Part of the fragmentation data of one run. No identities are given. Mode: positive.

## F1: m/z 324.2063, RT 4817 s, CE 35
212.0817 27
268.1296 999

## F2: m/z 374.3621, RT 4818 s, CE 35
122.0032 53
326.3879 999
338.3776 38
356.3866 573
365.2553 22

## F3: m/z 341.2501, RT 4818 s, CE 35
109.0292 32
121.1026 37
135.1171 53
147.1189 28
149.0486 37
161.0189 29
203.1792 22
217.1600 22
231.1624 22
245.2225 22
247.2886 56
305.3452 27
323.3159 999
324.3168 709

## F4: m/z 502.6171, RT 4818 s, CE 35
284.0722 145
316.2964 124
327.0794 162
337.8239 107
359.2530 89
380.3569 94
387.9867 109
428.9729 95
457.3221 307
464.8705 224
466.1747 96
484.4138 999
485.4526 765
496.2618 88

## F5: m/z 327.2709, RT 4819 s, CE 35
129.0053 45
143.0684 29
155.0257 26
169.1839 29
213.1604 36
214.2528 50
226.9631 45
228.0927 40
250.3001 44
282.3312 39
291.3022 31
309.2650 279
310.2919 999
311.2620 25

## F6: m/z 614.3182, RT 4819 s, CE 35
321.0246 112
352.2156 109
381.2936 156
394.4273 177
419.2764 198
444.9544 208
538.3785 136
539.2288 120
555.1404 150
560.0187 125
567.8791 213
595.5070 999
596.4575 840
597.3878 265

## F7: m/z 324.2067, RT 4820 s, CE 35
212.0570 36
268.1666 999

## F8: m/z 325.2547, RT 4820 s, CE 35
95.1183 50
109.0342 57
142.9934 47
151.0542 57
157.1081 53
169.2114 42
171.1005 51
184.9913 46
211.0750 42
225.2575 43
268.1111 364
269.2007 999
289.2448 44
307.2426 638

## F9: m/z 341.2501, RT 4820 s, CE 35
109.0772 30
121.0592 41
135.0930 48
147.0238 30
149.0226 34
161.0149 28
174.9953 35
231.1658 23
247.2636 53
305.3779 29
306.3345 23
323.2836 999
324.3100 704
341.2476 25

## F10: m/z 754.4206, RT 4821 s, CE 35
319.8744 103
370.7364 116
401.2750 291
444.6798 107
489.3710 290
533.3826 116
603.4010 108
691.9036 99
718.6370 211
735.4175 385
736.3431 686
737.2502 999
745.1479 290
751.8056 95

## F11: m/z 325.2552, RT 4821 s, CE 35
95.1061 47
109.0960 54
157.0532 46
169.1226 39
171.0904 46
180.9399 40
185.1497 57
211.2369 46
247.2939 162
267.2954 37
268.1703 320
269.2033 999
289.1958 39
307.2579 528

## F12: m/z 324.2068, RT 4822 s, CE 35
212.0383 31
268.1735 999

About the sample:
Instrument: LTQ-FT (Thermo Fisher Scientific)
This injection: blank injection
Data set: LC-MS analysis of parsley
Accession: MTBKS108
